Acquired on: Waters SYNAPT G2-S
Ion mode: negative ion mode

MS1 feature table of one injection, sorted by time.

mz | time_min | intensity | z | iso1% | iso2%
266.140 | 5.83 | 6.8e2 | - | - | -
423.163 | 5.83 | 5.4e2 | - | - | -
443.149 | 5.83 | 4.7e2 | - | - | -
577.114 | 5.83 | 3.3e2 | - | - | -
637.131 | 5.83 | 3.2e2 | - | - | -
364.021 | 5.83 | 3.0e2 | - | - | -
1003.190 | 5.83 | 3.0e2 | - | - | -
265.073 | 5.83 | 2.4e2 | - | - | -
199.006 | 5.84 | 4.5e3 | - | - | -
432.221 | 5.84 | 2.7e3 | - | - | -
273.169 | 5.84 | 7.0e2 | - | - | -
452.953 | 5.84 | 6.7e2 | - | - | -
266.101 | 5.84 | 5.6e2 | - | - | -
242.996 | 5.84 | 5.3e2 | - | - | -
361.183 | 5.84 | 3.8e2 | - | - | -
395.024 | 5.84 | 3.0e2 | - | - | -
409.148 | 5.84 | 2.7e2 | - | - | -
269.174 | 5.86 | 4.1e3 | - | - | -
477.136 | 5.86 | 1.8e3 | - | - | -
321.060 | 5.86 | 1.8e3 | - | - | -
287.148 | 5.86 | 1.5e3 | - | - | -
525.150 | 5.86 | 1.2e3 | 1 | 35 | -
431.225 | 5.86 | 1.1e3 | - | - | -
265.143 | 5.86 | 8.4e2 | - | - | -
343.043 | 5.86 | 8.2e2 | - | - | -
447.194 | 5.86 | 7.4e2 | - | - | -
463.159 | 5.86 | 5.7e2 | - | - | -
283.154 | 5.86 | 5.4e2 | - | - | -
351.990 | 5.86 | 5.3e2 | - | - | -
137.061 | 5.86 | 4.7e2 | - | - | -
162.023 | 5.86 | 4.3e2 | - | - | -
285.132 | 5.86 | 3.7e2 | - | - | -
406.071 | 5.86 | 3.2e2 | - | - | -
336.147 | 5.86 | 2.6e2 | - | - | -
252.041 | 5.86 | 2.6e2 | - | - | -
368.178 | 5.86 | 2.5e2 | - | - | -
801.325 | 5.89 | 4.4e3 | 1 | 37 | 10
217.017 | 5.89 | 3.9e3 | 1 | 14 | -
557.128 | 5.89 | 1.5e3 | 1 | 36 | 18
503.078 | 5.89 | 1.5e3 | - | - | -
285.065 | 5.89 | 1.3e3 | - | - | -
157.123 | 5.89 | 1.1e3 | - | - | -
365.031 | 5.89 | 9.7e2 | - | - | -
362.161 | 5.89 | 9.5e2 | - | - | -
385.182 | 5.89 | 9.1e2 | - | - | -
417.208 | 5.89 | 8.6e2 | - | - | -
823.305 | 5.89 | 7.9e2 | - | - | -
725.341 | 5.89 | 7.9e2 | 1 | 75 | -
301.037 | 5.89 | 7.7e2 | - | - | -
397.144 | 5.89 | 7.5e2 | - | - | -
284.034 | 5.89 | 6.4e2 | - | - | -
413.214 | 5.89 | 5.6e2 | - | - | -
405.176 | 5.89 | 5.5e2 | - | - | -
447.115 | 5.89 | 5.4e2 | - | - | -
495.218 | 5.89 | 4.6e2 | - | - | -
399.162 | 5.89 | 3.6e2 | - | - | -
607.125 | 5.89 | 3.3e2 | - | - | -
420.223 | 5.91 | 3.4e3 | - | - | -
407.004 | 5.91 | 2.4e3 | 1 | 21 | -
303.143 | 5.91 | 1.5e3 | - | - | -
244.155 | 5.91 | 1.1e3 | - | - | -
333.153 | 5.91 | 7.9e2 | - | - | -
389.175 | 5.91 | 7.1e2 | - | - | -
291.089 | 5.91 | 7.0e2 | - | - | -
229.144 | 5.91 | 6.1e2 | - | - | -
361.199 | 5.91 | 5.2e2 | - | - | -
1041.393 | 5.91 | 4.2e2 | - | - | -
381.155 | 5.91 | 3.9e2 | - | - | -
457.989 | 5.91 | 2.8e2 | - | - | -
325.127 | 5.91 | 2.7e2 | - | - | -
445.240 | 5.92 | 2.8e3 | - | - | -
353.100 | 5.92 | 2.7e3 | - | - | -
341.101 | 5.92 | 1.5e3 | - | - | -
627.128 | 5.92 | 1.2e3 | - | - | -
445.204 | 5.92 | 1.1e3 | - | - | -
427.156 | 5.92 | 1.1e3 | - | - | -
389.180 | 5.92 | 1.1e3 | - | - | -
403.194 | 5.92 | 1.1e3 | - | - | -
363.200 | 5.92 | 1.0e3 | - | - | -
227.128 | 5.92 | 7.1e2 | - | - | -
292.120 | 5.92 | 6.8e2 | - | - | -
486.175 | 5.92 | 6.5e2 | - | - | -
397.183 | 5.92 | 5.5e2 | - | - | -
295.153 | 5.92 | 4.8e2 | - | - | -
371.114 | 5.92 | 4.3e2 | - | - | -
344.152 | 5.92 | 3.8e2 | - | - | -
185.118 | 5.92 | 3.7e2 | - | - | -
384.146 | 5.92 | 3.5e2 | - | - | -
263.127 | 5.92 | 3.0e2 | - | - | -
287.055 | 5.92 | 2.7e2 | - | - | -
649.104 | 5.92 | 2.3e2 | - | - | -
269.044 | 5.94 | 3.1e3 | 1 | 16 | -
404.172 | 5.94 | 2.9e3 | - | - | -
242.139 | 5.94 | 2.9e3 | - | - | -
320.148 | 5.94 | 2.7e3 | - | - | -
284.149 | 5.94 | 2.2e3 | - | - | -
387.163 | 5.94 | 1.8e3 | - | - | -
589.108 | 5.94 | 1.5e3 | - | - | -
359.018 | 5.94 | 8.2e2 | - | - | -
407.168 | 5.94 | 8.1e2 | - | - | -
